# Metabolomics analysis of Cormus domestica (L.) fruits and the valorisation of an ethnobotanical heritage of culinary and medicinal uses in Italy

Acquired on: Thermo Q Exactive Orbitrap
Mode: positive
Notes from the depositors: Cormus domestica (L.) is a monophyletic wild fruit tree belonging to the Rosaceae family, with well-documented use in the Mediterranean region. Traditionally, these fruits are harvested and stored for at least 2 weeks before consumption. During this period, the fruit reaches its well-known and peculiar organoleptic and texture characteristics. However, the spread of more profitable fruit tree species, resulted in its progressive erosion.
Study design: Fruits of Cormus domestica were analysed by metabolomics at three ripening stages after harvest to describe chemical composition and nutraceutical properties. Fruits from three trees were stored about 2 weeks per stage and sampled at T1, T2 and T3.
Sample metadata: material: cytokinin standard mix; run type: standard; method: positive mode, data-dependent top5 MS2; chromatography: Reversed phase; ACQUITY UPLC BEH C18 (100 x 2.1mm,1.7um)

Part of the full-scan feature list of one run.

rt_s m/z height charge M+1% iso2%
743 255.1490 3.6e5 - - -
743 652.8254 3.3e5 - - -
743 128.0686 3.0e5 - - -
743 135.9925 2.3e5 - - -
744 301.0751 7.8e5 - - -
744 209.0782 6.5e5 - - -
744 442.3005 4.0e5 - - -
744 393.2092 3.5e5 - - -
744 203.0592 3.2e5 - - -
744 155.0316 3.1e5 - - -
745 249.1571 7.4e5 - - -
745 639.4953 4.9e5 - - -
745 286.9589 3.2e5 - - -
745 90.0912 3.1e5 - - -
745 171.0332 3.0e5 - - -
745 517.3705 3.0e5 - - -
746 197.0782 1.1e6 - - -
746 283.1514 3.5e5 - - -
746 295.1515 3.9e5 - - -
746 381.2973 3.3e5 - - -
747 149.0181 7.0e5 - - -
747 198.1275 4.4e5 - - -
747 606.4723 3.3e5 - - -
748 173.0418 9.3e5 - - -
748 353.1452 8.0e5 - - -
748 702.8630 7.9e5 - - -
748 83.0102 4.2e5 - - -
748 202.9458 3.8e5 - - -
748 249.1095 3.3e5 - - -
748 159.9670 3.0e5 - - -
748 206.9542 2.6e5 - - -
749 149.0070 9.7e5 - - -
749 628.8586 9.5e5 - - -
749 74.0973 4.4e5 - - -
749 328.8997 3.5e5 - - -
749 282.0478 3.1e5 - - -
749 72.0806 3.0e5 - - -
749 149.0063 9.8e5 - - -
749 227.9545 9.7e5 - - -
749 116.9816 8.3e5 - - -
749 143.0356 7.3e5 - - -
749 197.1145 6.8e5 - - -
749 211.1439 4.2e5 - - -
749 174.9828 3.7e5 - - -
749 257.1357 3.1e5 - - -
749 278.8929 2.8e5 - - -
750 117.1466 3.9e5 - - -
750 158.0963 3.7e5 - - -
750 378.8543 3.1e5 - - -
750 389.3967 2.9e5 - - -
750 98.9612 2.4e5 - - -
751 448.8628 1.4e6 - - -
751 304.8564 2.9e5 - - -
751 247.8986 2.5e5 - - -
752 103.1309 1.3e6 - - -
752 120.1017 1.0e6 - - -
752 191.0313 5.9e5 - - -
752 116.9899 5.9e5 - - -
752 238.9070 4.2e5 - - -
752 367.2452 3.0e5 - - -
752 411.2712 2.7e5 - - -
753 242.9253 6.8e5 - - -
753 202.1799 3.8e5 - - -
753 218.9196 3.7e5 - - -
753 289.1772 3.1e5 - - -
753 560.8712 1.2e6 - - -
753 108.0806 9.3e5 - - -
753 387.0566 8.2e5 - - -
753 217.0469 4.4e5 - - -
753 302.8595 3.8e5 - - -
753 334.9145 3.4e5 - - -
753 219.0263 3.3e5 - - -
753 444.8424 3.0e5 - - -
753 132.1017 2.5e5 - - -
754 216.9224 1.1e6 - - -
754 305.1570 7.5e5 - - -
754 217.0681 6.9e5 - - -
754 696.8461 6.5e5 - - -
754 133.0291 6.4e5 - - -
754 408.9187 5.3e5 - - -
754 167.0676 4.4e5 - - -
754 352.8971 3.4e5 - - -
755 204.9568 1.5e6 - - -
755 229.1407 7.6e5 - - -
755 199.0937 6.8e5 - - -
755 245.0782 5.8e5 - - -
755 161.0563 4.8e5 - - -
755 338.1665 3.4e5 - - -
755 285.1307 3.3e5 - - -
755 196.0137 3.1e5 - - -
756 133.0389 4.5e5 - - -
756 227.0886 3.2e5 - - -
756 326.9029 2.9e5 - - -
757 764.8333 4.9e5 - - -
757 518.8472 3.5e5 - - -
757 130.1225 8.0e5 - - -
757 203.0587 4.3e5 - - -
757 838.8374 4.2e5 - - -
757 172.0942 3.7e5 - - -
757 311.1827 3.3e5 - - -
